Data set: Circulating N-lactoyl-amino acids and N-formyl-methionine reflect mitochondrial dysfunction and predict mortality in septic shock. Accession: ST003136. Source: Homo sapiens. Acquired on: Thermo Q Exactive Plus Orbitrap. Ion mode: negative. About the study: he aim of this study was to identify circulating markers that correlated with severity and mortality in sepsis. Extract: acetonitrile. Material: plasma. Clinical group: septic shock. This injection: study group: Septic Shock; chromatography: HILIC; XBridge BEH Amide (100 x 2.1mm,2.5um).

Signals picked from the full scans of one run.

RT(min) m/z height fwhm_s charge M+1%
2.78 199.019 7.5e4 9 - -
2.78 307.005 7.3e4 18 - -
2.78 310.015 5.9e4 18 - -
2.78 215.990 5.4e4 15 - -
2.78 317.099 3.5e4 9 - -
2.78 125.061 3.0e4 26 - -
2.78 142.975 2.9e4 25 - -
2.78 77.016 2.8e4 29 - -
2.80 161.046 4.6e5 45 - -
2.80 320.074 2.6e5 9 - -
2.80 345.094 6.8e4 11 - -
2.80 171.986 5.1e4 20 - -
2.80 249.062 4.9e4 14 - -
2.80 199.038 3.9e4 9 - -
2.80 116.072 3.1e4 24 - -
2.80 328.986 2.9e4 20 - -
2.80 205.039 2.8e4 5 - -
2.82 99.009 3.6e5 28 - -
2.82 117.060 1.6e5 24 - -
2.82 340.104 7.6e4 8 - -
2.82 153.042 3.9e4 11 - -
2.82 204.051 3.6e4 16 - -
2.82 346.124 3.3e4 5 - -
2.82 77.039 3.3e4 5 - -
2.82 224.041 2.9e4 8 - -
2.84 436.136 3.3e5 9 1 19
2.84 151.997 6.0e4 30 - -
2.84 349.242 4.4e4 19 - -
2.84 163.061 4.4e4 16 - -
2.84 201.036 4.2e4 19 - -
2.84 375.106 3.3e4 9 - -
2.84 255.082 3.1e4 10 - -
2.84 117.042 2.9e4 20 - -
2.86 117.098 1.1e5 16 - -
2.86 119.068 3.3e4 24 - -
2.86 132.075 3.2e4 21 - -
2.88 177.023 7.6e5 8 - -
2.88 143.108 5.2e5 9 - -
2.88 263.029 4.1e5 19 1 14
2.88 288.049 2.6e5 15 1 15
2.88 117.052 1.4e5 23 - -
2.88 117.059 1.4e5 23 - -
2.88 260.054 1.3e5 19 - -
2.88 196.048 1.2e5 14 - -
2.88 177.974 1.1e5 9 - -
2.88 172.022 1.1e5 28 - -
2.88 291.059 7.2e4 14 - -
2.88 117.061 5.6e4 24 - -
2.88 262.033 5.6e4 18 - -
2.88 362.119 5.1e4 18 - -
2.88 199.059 4.8e4 21 - -
2.88 304.023 4.1e4 15 - -
2.88 90.024 3.6e4 16 - -
2.88 374.109 3.2e4 15 - -
2.88 401.073 3.0e4 6 - -
2.91 379.091 2.3e5 16 1 21
2.91 357.110 1.9e5 13 1 21
2.91 277.976 1.2e5 19 - -
2.91 123.056 4.2e4 26 - -
2.91 300.040 3.5e4 29 - -
2.91 352.016 3.4e4 16 - -
2.91 147.978 3.3e4 19 - -
2.91 135.056 3.1e4 19 - -
2.91 119.062 2.9e4 20 - -
2.93 117.013 1.0e5 23 - -
2.93 649.347 6.2e4 16 1 46
2.93 310.031 5.2e4 19 - -
2.93 86.008 3.6e4 28 - -
2.93 77.015 2.8e4 28 - -
2.95 117.052 1.4e5 16 - -
2.95 119.060 1.4e5 25 - -
2.95 227.054 1.0e5 18 - -
2.95 217.089 8.2e4 10 - -
2.95 240.025 6.6e4 18 - -
2.95 257.992 4.1e4 16 - -
2.97 151.061 2.4e5 10 - -
2.97 463.147 8.8e4 13 1 28
2.97 122.025 6.7e4 5 - -
2.97 533.284 4.9e4 11 - -
2.97 187.044 4.4e4 14 - -
2.97 128.045 3.3e4 23 - -
2.97 178.077 3.2e4 11 - -
2.99 127.001 2.4e5 30 - -
2.99 460.148 9.6e4 10 - -
2.99 382.091 4.5e4 10 - -
2.99 281.089 3.8e4 23 - -
2.99 372.105 3.8e4 10 - -
2.99 416.022 3.1e4 23 - -
2.99 448.333 3.1e4 6 - -
2.99 291.049 2.9e4 8 - -
3.01 284.089 4.7e5 13 1 13
3.01 137.024 1.6e5 22 - -
3.01 149.047 1.3e5 11 - -
3.01 347.085 5.3e4 10 - -
3.01 152.047 4.5e4 15 - -
3.01 191.108 3.9e4 31 - -
3.01 366.092 3.4e4 6 - -
3.01 360.109 3.3e4 10 - -
3.01 324.095 3.1e4 8 - -
3.01 110.000 2.9e4 10 - -
3.01 216.007 2.8e4 18 - -
3.03 200.033 3.6e5 20 - -
3.03 356.099 1.1e5 18 - -
3.03 266.028 5.7e4 11 - -
3.03 130.051 3.8e4 15 - -
3.03 203.033 3.7e4 8 - -
3.05 177.040 1.9e5 15 - -
3.05 341.111 9.0e4 11 - -
3.05 344.085 5.1e4 10 - -
3.05 263.054 4.2e4 9 - -
3.05 176.984 3.2e4 9 - -
3.05 223.020 2.8e4 13 - -
3.07 129.019 7.7e5 15 - -
3.07 156.991 2.7e5 98 - -
3.07 91.030 2.5e5 41 - -
3.07 216.034 2.3e5 15 - -
3.07 146.966 2.1e5 16 - -
3.07 124.002 1.9e5 31 - -
3.07 336.072 1.3e5 5 - -
3.07 274.109 6.2e4 14 - -
3.07 550.246 4.4e4 9 - -
3.07 264.632 3.0e4 6 - -
3.09 422.121 3.6e5 6 - -
3.09 236.010 3.5e5 19 - -
3.09 192.990 2.8e5 11 - -
3.09 157.013 2.4e5 4 - -
3.09 238.007 1.2e5 19 - -
3.09 194.987 8.7e4 10 - -
3.09 217.035 7.2e4 10 - -
3.09 293.053 7.0e4 7 - -
3.09 314.090 5.7e4 5 - -
3.09 251.984 2.7e4 18 - -
3.12 306.058 3.4e5 8 - -
3.12 239.009 1.3e5 5 - -
3.12 407.280 1.0e5 16 1 41
3.12 506.265 1.0e5 25 - -
3.12 508.262 3.3e4 23 - -
3.14 262.620 4.3e5 26 - -
3.14 119.947 2.3e5 6 - -
3.14 159.103 8.5e4 22 - -
3.14 121.944 7.9e4 5 - -
3.14 807.522 6.1e4 6 - -
3.16 317.066 2.2e5 8 - -
3.16 201.027 1.8e5 8 - -
3.16 320.066 1.5e5 20 - -
3.16 226.049 1.5e5 9 - -
3.16 425.121 1.1e5 10 - -
3.16 303.083 8.2e4 9 - -
3.16 254.943 7.8e4 6 - -
3.16 482.919 6.4e4 6 - -
3.16 319.063 6.0e4 20 - -
3.18 213.017 7.2e5 15 - -
3.18 250.949 6.5e5 8 1 8
3.18 290.919 4.9e5 8 - -
3.18 154.881 4.6e5 11 - -
3.18 108.902 4.5e5 19 - -
3.18 136.028 3.5e5 8 - -
3.18 110.899 3.1e5 18 - -
3.18 783.478 2.7e5 6 1 42
3.18 215.014 2.4e5 14 - -
3.18 269.151 2.2e5 7 - -
3.18 294.994 2.2e5 9 - -
3.18 410.058 1.9e5 12 - -
3.18 273.075 1.7e5 9 - -
3.18 158.021 1.3e5 8 - -
3.18 166.860 1.2e5 11 - -
3.18 168.858 1.2e5 12 - -
3.18 581.241 1.1e5 9 1 48
3.18 304.897 1.1e5 7 - -
3.18 245.139 1.1e5 11 - -
3.18 194.906 9.5e4 9 - -
3.18 266.923 8.5e4 7 - -
3.18 224.819 7.1e4 13 - -
3.18 236.057 6.6e4 7 - -
3.18 243.171 6.6e4 8 - -
3.18 311.071 6.3e4 12 - -
3.18 149.987 6.2e4 12 - -
3.18 275.072 6.0e4 6 - -
3.18 230.964 5.9e4 6 - -
3.18 442.142 5.1e4 19 - -
3.18 400.101 3.6e4 6 - -
3.19 92.026 4.1e5 12 - -
3.19 135.895 3.8e5 17 - -
3.19 265.061 3.5e5 13 - -
3.19 233.025 2.0e5 14 - -
3.19 110.025 1.9e5 9 - -
3.19 295.097 1.8e5 13 - -
3.19 374.082 1.6e5 12 - -
3.19 257.043 1.5e5 13 - -
3.19 263.122 1.4e5 25 - -
3.19 249.088 1.2e5 15 - -
3.19 243.077 1.1e5 9 - -
3.19 112.047 1.1e5 5 - -
3.19 476.183 1.0e5 11 - -
3.19 173.057 1.0e5 15 - -
3.19 336.160 1.0e5 12 - -
3.19 469.208 9.6e4 8 - -
3.19 271.041 9.1e4 13 - -
3.19 281.115 8.9e4 7 - -
3.19 412.055 8.7e4 9 - -
